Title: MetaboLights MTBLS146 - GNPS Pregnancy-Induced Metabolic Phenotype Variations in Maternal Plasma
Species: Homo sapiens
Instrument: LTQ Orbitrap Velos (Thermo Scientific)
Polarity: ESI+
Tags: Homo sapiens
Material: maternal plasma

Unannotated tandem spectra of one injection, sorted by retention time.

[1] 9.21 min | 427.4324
>33% at m/z 339.7184; 395.3635; 396.0263.
8-33% at m/z 413.3949.
<8% at m/z 338.9105; 357.4176.

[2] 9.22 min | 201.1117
>33% at m/z 129.0995; 183.1323.
8-33% at m/z 111.1207; 169.0354; 186.1472.
<8% at m/z 147.1551; 155.0744; 157.0759; 171.0272; 173.1448.

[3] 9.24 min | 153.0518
>33% at m/z 121.0324; 125.0733; 135.0739.
8-33% at m/z 95.0638; 107.0968; 109.0977; 111.0890; 136.0324.
<8% at m/z 81.1043; 83.0238.

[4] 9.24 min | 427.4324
>33% at m/z 395.2939; 395.9597.
8-33% at m/z 357.3979; 413.3747.
<8% at m/z 338.8623.

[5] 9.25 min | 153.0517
>33% at m/z 121.0441; 125.0523; 135.0190.
8-33% at m/z 93.0552; 97.0786; 107.0782; 111.0790.
<8% at m/z 123.0222; 136.0535; 139.0534.

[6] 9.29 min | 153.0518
>33% at m/z 121.0276; 125.0706; 135.0719.
8-33% at m/z 93.0893; 107.0833; 109.0981; 111.0990; 136.0867.
<8% at m/z 83.0086; 97.0786.

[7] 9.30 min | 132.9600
>33% at m/z 89.0069.
8-33% at m/z 87.0432; 100.9871; 105.0763.
<8% at m/z 90.0295; 115.0943.

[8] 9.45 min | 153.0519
>33% at m/z 121.0423; 125.0802; 135.0848.
8-33% at m/z 93.1039; 111.1096.
<8% at m/z 123.0137; 136.0049; 139.0825.

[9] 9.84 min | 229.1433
>33% at m/z 147.0793; 211.1393.
8-33% at m/z 129.1025; 193.1166; 197.0891.
<8% at m/z 88.1100; 111.1012; 141.0951; 183.0860; 201.0703.

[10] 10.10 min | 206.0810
>33% at m/z 160.1050; 188.0743.
8-33% at m/z 173.9742.
<8% at m/z 118.1332; 130.1319; 146.1213; 170.0950.

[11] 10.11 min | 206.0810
>33% at m/z 160.1089; 188.0523.
8-33% at m/z 173.9439.
<8% at m/z 118.0962; 130.0838; 146.0787; 170.1051.

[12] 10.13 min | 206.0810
>33% at m/z 160.1098; 188.0782.
8-33% at m/z 173.9962.
<8% at m/z 118.1512; 130.1255; 146.1284; 170.0872.

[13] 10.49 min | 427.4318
>33% at m/z 395.3919; 396.0286.
8-33% at m/z 413.4413.

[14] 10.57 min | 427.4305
>33% at m/z 394.9339; 413.5005.
<8% at m/z 340.0479; 381.4011; 393.4803; 396.3369; 409.3787; 412.8568.

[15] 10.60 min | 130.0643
>33% at m/z 74.0993; 84.1077; 87.0645.
8-33% at m/z 98.0985; 99.0943; 112.1352.
<8% at m/z 100.0161; 101.0641; 113.1333.

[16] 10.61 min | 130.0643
>33% at m/z 86.9998; 102.1297.
8-33% at m/z 84.9608; 86.1234; 98.0062; 101.0623; 103.0582; 113.1535.
<8% at m/z 57.0527; 100.1395.

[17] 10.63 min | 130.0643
>33% at m/z 86.9871.
8-33% at m/z 85.0467; 98.0637; 101.0534; 113.0720.
<8% at m/z 58.0003; 91.0871; 116.1276.

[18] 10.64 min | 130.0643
>33% at m/z 86.9628; 112.1040.
8-33% at m/z 85.0377; 86.0921; 99.1181; 113.1124.
<8% at m/z 100.0560; 101.0580; 103.0226.

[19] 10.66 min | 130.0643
>33% at m/z 84.1066; 87.0038.
8-33% at m/z 85.0972; 98.0850; 103.0836.

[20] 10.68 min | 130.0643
>33% at m/z 84.0719; 86.9814.
8-33% at m/z 85.0608; 86.0797; 91.0765; 98.0991; 99.0457; 102.0890; 112.1015; 113.0798.

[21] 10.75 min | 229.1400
>33% at m/z 147.0926; 211.1803.
8-33% at m/z 129.0616; 187.1302; 193.1032.
<8% at m/z 141.1131; 186.0874; 197.1839; 201.0871; 212.1415.

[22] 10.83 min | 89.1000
>33% at m/z 57.0724; 59.0460; 72.0959.
8-33% at m/z 78.9785.
<8% at m/z 61.0169; 75.0398; 77.0344.

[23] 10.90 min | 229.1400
>33% at m/z 147.0711; 211.1327.
8-33% at m/z 129.0244; 187.1291; 193.0672; 196.9990.
<8% at m/z 83.1038; 88.0841; 111.0903; 201.2055.

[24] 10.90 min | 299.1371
>33% at m/z 271.2407.
8-33% at m/z 226.1686; 239.2132; 240.1960; 254.2095; 255.2570; 257.2310; 281.2297; 282.2050; 284.2144.

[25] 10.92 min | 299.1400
>33% at m/z 271.2118.
8-33% at m/z 226.1395; 239.1538; 240.1839; 254.1753; 255.1927; 257.1915; 272.1910; 282.1822; 284.1805.

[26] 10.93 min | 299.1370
>33% at m/z 271.2067.
8-33% at m/z 226.1592; 239.1848; 240.2004; 254.2109; 255.2008; 257.1984; 272.2186; 282.2137; 284.1976.

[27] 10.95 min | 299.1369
>33% at m/z 271.2206.
8-33% at m/z 226.1560; 239.2027; 240.2036; 254.2089; 255.2390; 257.2014; 281.2186; 282.2140; 284.2036.

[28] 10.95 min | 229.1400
>33% at m/z 129.1049; 147.0956; 211.1711.
8-33% at m/z 187.2106; 193.1606; 197.0994.
<8% at m/z 111.0895; 183.1734; 201.1498; 212.2412.

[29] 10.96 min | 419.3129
>33% at m/z 275.1911; 293.2593.
8-33% at m/z 149.0640; 391.3124; 401.4258.
<8% at m/z 167.0235; 266.2591; 357.3932; 375.3059; 402.3788.

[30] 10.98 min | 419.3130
>33% at m/z 127.1414; 275.1676; 293.2459.
8-33% at m/z 149.0213; 391.2917; 401.3975.
<8% at m/z 266.1441; 375.3948; 400.6865; 402.2867.

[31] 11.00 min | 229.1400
>33% at m/z 147.0613; 211.1040.
8-33% at m/z 129.0389; 187.0843; 193.1043; 197.1017; 201.1744; 214.1975.
<8% at m/z 173.0804; 183.1460.

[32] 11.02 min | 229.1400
>33% at m/z 129.0101; 147.0632; 211.1139.
8-33% at m/z 187.0994; 193.1758; 197.1523; 201.1013.
<8% at m/z 111.1299; 173.1745; 183.0850.

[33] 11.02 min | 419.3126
>33% at m/z 127.1380; 275.1583; 293.3005.
8-33% at m/z 149.0639; 391.2757; 400.7226; 401.4511.
<8% at m/z 167.1585; 375.2970; 402.2597.

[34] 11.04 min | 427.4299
>33% at m/z 395.4207.
<8% at m/z 357.4350; 409.3965; 413.4852.

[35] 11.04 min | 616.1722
>33% at m/z 543.9587; 557.0309; 557.8414.
8-33% at m/z 598.2682; 601.2785.
<8% at m/z 542.6985; 558.7525; 570.2578.

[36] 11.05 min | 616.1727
>33% at m/z 544.0220; 557.0856; 557.8813.
8-33% at m/z 598.3904; 601.3280.
<8% at m/z 543.0460; 558.7503.

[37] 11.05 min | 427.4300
>33% at m/z 339.4201; 395.4658.
8-33% at m/z 394.8516; 413.4185.
<8% at m/z 357.4019; 409.3425.

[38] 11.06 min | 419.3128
>33% at m/z 127.1561; 275.1458; 293.2634.
8-33% at m/z 149.1269; 401.4242.
<8% at m/z 375.4201; 383.4140; 387.4159; 391.2886; 402.3292.

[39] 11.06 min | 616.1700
>33% at m/z 557.1678; 557.9518.
8-33% at m/z 543.8815; 598.2333; 601.2900.
<8% at m/z 542.9224.

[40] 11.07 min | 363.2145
>33% at m/z 309.3411; 327.3294; 345.3651.
8-33% at m/z 121.1316; 267.2984; 269.3027; 281.2975; 291.3260; 297.3132; 315.3274.

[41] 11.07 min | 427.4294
>33% at m/z 395.4285.
<8% at m/z 409.3977; 413.4641.

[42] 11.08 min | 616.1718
>33% at m/z 557.1035; 557.8651.
8-33% at m/z 543.7169; 598.3174; 601.2519.
<8% at m/z 543.0099; 544.7919; 558.7005.

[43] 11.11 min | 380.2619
>33% at m/z 210.0963.
8-33% at m/z 167.0534; 181.0698; 209.1168; 279.2390; 280.2429.
<8% at m/z 139.0500; 153.0244.

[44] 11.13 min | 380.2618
>33% at m/z 210.0815.
8-33% at m/z 167.0243; 181.0574; 209.0722; 279.2214; 280.2286.
<8% at m/z 139.0035; 153.0301.

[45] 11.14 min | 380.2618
>33% at m/z 210.0561.
8-33% at m/z 167.0180; 181.0481; 209.0650; 279.2141; 280.2163.
<8% at m/z 139.0096; 153.0424.

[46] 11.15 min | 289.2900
>33% at m/z 88.1225; 270.3385.
8-33% at m/z 107.1094.
<8% at m/z 89.1090.

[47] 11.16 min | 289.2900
>33% at m/z 106.1439.
8-33% at m/z 107.1338.
<8% at m/z 89.1244.

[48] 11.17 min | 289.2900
>33% at m/z 106.1255.
8-33% at m/z 88.1499; 107.1037; 270.3568; 271.3476.
<8% at m/z 89.1015; 102.1858.

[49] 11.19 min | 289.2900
>33% at m/z 107.1443.
<8% at m/z 86.0684.

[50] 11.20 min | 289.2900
>33% at m/z 107.1315; 245.2940.
8-33% at m/z 86.1196.
<8% at m/z 99.1077; 246.3013; 253.2996; 257.1090; 272.3225; 273.1802; 274.8857.

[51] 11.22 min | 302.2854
>33% at m/z 132.1540; 201.1855; 202.1587.
8-33% at m/z 173.1966; 183.1747; 228.2768; 246.3022; 285.2947.
<8% at m/z 131.1754; 240.2970.

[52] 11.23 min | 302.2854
>33% at m/z 132.1145; 201.1647; 202.1379.
8-33% at m/z 104.1049; 173.1349; 183.1560; 228.2298; 246.2624; 285.2653.
<8% at m/z 131.1289.

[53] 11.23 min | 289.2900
>33% at m/z 107.1357.
8-33% at m/z 201.0159; 202.2253.
<8% at m/z 189.1888; 233.2701; 243.2886; 246.0691; 261.2022; 280.0581; 286.3572.

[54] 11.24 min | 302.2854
>33% at m/z 132.1324; 201.2012; 202.1608.
8-33% at m/z 104.1246; 131.1460; 173.1393; 183.1876; 246.2949; 285.2793.
<8% at m/z 228.2381.

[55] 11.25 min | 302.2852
>33% at m/z 132.1147; 201.1443; 202.1321.
8-33% at m/z 104.1069; 131.0879; 158.1481; 173.1080; 183.1418; 228.2446; 246.2628.

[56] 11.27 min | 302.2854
>33% at m/z 132.1059; 201.1576; 202.1609.
8-33% at m/z 104.1086; 131.1285; 158.1429; 173.1284; 176.1510; 183.1495; 246.2812.

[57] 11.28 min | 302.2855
>33% at m/z 132.1454; 201.1874; 202.1953.
8-33% at m/z 103.1221; 104.1260; 131.1294; 158.1883; 173.1572; 176.1834; 183.1997.

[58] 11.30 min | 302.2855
>33% at m/z 104.0699; 132.0925; 201.1427; 202.1236.
8-33% at m/z 103.0869; 131.0864; 158.1379; 173.1137; 183.1341; 246.2421.

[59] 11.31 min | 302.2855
>33% at m/z 132.1091; 201.1698; 202.1830.
8-33% at m/z 103.1238; 104.1152; 131.1576; 158.1660; 173.1691; 183.1794; 246.2879.

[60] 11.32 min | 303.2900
>33% at m/z 132.1462; 201.2016; 202.1590.
8-33% at m/z 133.1382; 150.1304; 158.1962; 173.1540; 176.1942; 183.1999; 246.2856.

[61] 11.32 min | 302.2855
>33% at m/z 132.1224; 201.1625; 202.1770.
8-33% at m/z 103.1273; 104.1096; 131.1490; 158.1665; 173.1484; 183.1684; 246.2802.

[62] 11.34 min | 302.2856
>33% at m/z 104.1134; 132.1212; 201.1600; 202.1566.
8-33% at m/z 103.1093; 131.1221; 158.1393; 176.1754; 183.1911; 246.2548.

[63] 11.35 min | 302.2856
>33% at m/z 132.0802; 201.1393; 202.1356.
8-33% at m/z 103.0725; 104.0632; 131.1233; 158.1441; 173.1358; 176.1354; 183.1296.

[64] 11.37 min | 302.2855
>33% at m/z 132.1248; 201.1717; 202.1751.
8-33% at m/z 103.1312; 104.1159; 158.1762; 173.1916; 176.1689; 183.1753; 246.2932.

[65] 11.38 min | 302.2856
>33% at m/z 104.0964; 132.1134; 201.1623; 202.1628.
8-33% at m/z 103.1278; 131.1181; 158.1522; 176.1305; 183.1333; 246.2400.

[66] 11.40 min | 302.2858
>33% at m/z 104.0901; 132.1207; 201.1713; 202.1529.
8-33% at m/z 103.0937; 131.1159; 158.1689; 176.1733; 183.1317; 246.2720.

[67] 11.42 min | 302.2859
>33% at m/z 104.1207; 132.1285; 201.1641; 202.1683.
8-33% at m/z 103.1322; 131.1061; 158.1654; 183.1704; 246.2815; 284.3345.

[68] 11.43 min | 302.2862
>33% at m/z 104.1183; 132.1118; 201.1849; 202.1442.
8-33% at m/z 131.1380; 158.1591; 173.1468; 183.1610; 246.2798; 284.3353.

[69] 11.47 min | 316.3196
>33% at m/z 106.1350.
8-33% at m/z 102.1318.
<8% at m/z 146.0862; 158.1628; 215.1405; 216.2629; 259.2873; 270.2146; 271.1989; 284.2814.

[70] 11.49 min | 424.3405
>33% at m/z 245.2881; 263.3022.
8-33% at m/z 147.1323; 161.1620; 175.1236; 179.2146; 189.1528; 269.2512; 283.2539; 365.3523.

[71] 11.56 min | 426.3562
>33% at m/z 283.3095; 297.3189; 367.4185.
8-33% at m/z 157.1010; 227.1981; 241.2180; 255.2569; 269.2655; 311.3559; 325.3969.

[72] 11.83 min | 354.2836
>33% at m/z 103.0950; 175.0724.
8-33% at m/z 337.3283.

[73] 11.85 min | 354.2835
>33% at m/z 103.1268; 175.1103.
8-33% at m/z 337.3413.

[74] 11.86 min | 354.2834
>33% at m/z 103.1228; 175.1189.
8-33% at m/z 337.2532.

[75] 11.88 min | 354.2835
>33% at m/z 103.0891; 175.1034.
8-33% at m/z 337.1821.

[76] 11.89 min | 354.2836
>33% at m/z 103.1319; 175.1240.
8-33% at m/z 337.3363.

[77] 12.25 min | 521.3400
>33% at m/z 502.5672; 503.4954.
<8% at m/z 185.1926.

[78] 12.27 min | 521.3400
>33% at m/z 503.4530.
<8% at m/z 185.1802; 258.2270.

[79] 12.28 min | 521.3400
>33% at m/z 503.4163.
8-33% at m/z 185.1335.
<8% at m/z 258.2077; 443.3235.

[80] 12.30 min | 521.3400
>33% at m/z 502.6773; 503.4718.

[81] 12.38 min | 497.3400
>33% at m/z 478.7310; 479.6658.
<8% at m/z 185.1846.

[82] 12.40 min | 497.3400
>33% at m/z 479.3875.
8-33% at m/z 185.0896.
<8% at m/z 480.0479.

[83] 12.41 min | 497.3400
>33% at m/z 184.0607; 478.3539; 479.3184.
<8% at m/z 185.0484; 480.0659.

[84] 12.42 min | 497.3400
>33% at m/z 184.0887; 478.3994; 479.3477.
<8% at m/z 185.0852; 479.9810.

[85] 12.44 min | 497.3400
>33% at m/z 478.4697; 479.1532.
<8% at m/z 185.0782.

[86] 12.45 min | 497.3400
>33% at m/z 184.1029; 479.3917.
<8% at m/z 185.0867; 480.0403.

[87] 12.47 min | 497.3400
>33% at m/z 184.0992; 478.4295; 479.3656.
<8% at m/z 185.0935.

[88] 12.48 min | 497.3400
>33% at m/z 184.0757; 478.3987; 479.3501.
<8% at m/z 185.0842.

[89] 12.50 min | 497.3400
>33% at m/z 184.1094; 479.4377.
8-33% at m/z 185.0537.

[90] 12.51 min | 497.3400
>33% at m/z 184.0677; 479.3370.
8-33% at m/z 185.0303.
<8% at m/z 479.9447.

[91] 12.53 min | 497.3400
>33% at m/z 478.5600.
8-33% at m/z 184.0671; 479.3436.

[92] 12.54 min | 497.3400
>33% at m/z 184.0505; 478.3835; 479.3479.
<8% at m/z 185.0356.

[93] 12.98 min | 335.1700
>33% at m/z 237.1523; 331.2751.
8-33% at m/z 169.0588; 223.1343; 225.1258; 251.1930; 279.2247; 283.2310; 285.2782; 329.2601.

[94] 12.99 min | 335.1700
>33% at m/z 237.1225; 331.2339.
8-33% at m/z 169.0142; 223.0660; 225.0874; 251.1324; 283.1758; 285.1969; 329.2383.
<8% at m/z 281.2008.

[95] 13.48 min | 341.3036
>33% at m/z 111.1505; 123.1291; 137.1664; 151.1694; 277.3221; 309.3322.
8-33% at m/z 125.1502; 201.2049; 215.2096; 323.3550.

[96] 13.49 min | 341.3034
>33% at m/z 123.1418; 137.1790; 267.3163; 309.3428.
8-33% at m/z 151.1654; 165.1838; 187.1876; 201.1817; 277.3057; 323.3721.

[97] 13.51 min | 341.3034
>33% at m/z 285.3311.
8-33% at m/z 109.1257; 111.1278; 123.1447; 137.1382; 249.2870; 267.3106; 309.3159.
<8% at m/z 277.3011; 323.3452.

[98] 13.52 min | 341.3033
>33% at m/z 285.3207.
8-33% at m/z 109.1435; 111.1518; 123.1083; 137.1512; 249.3044; 267.2818; 309.3368.
<8% at m/z 151.1452; 277.2559.

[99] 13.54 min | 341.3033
>33% at m/z 123.1343; 137.1620; 151.1712; 309.3472.
8-33% at m/z 125.1660; 165.2073; 187.1108; 201.1519; 277.3056; 323.3682.

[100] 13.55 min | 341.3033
>33% at m/z 285.3587.
8-33% at m/z 109.1237; 111.1328; 123.1156; 137.1366; 249.3040; 309.3240.
<8% at m/z 151.1224; 277.2582; 323.3503.
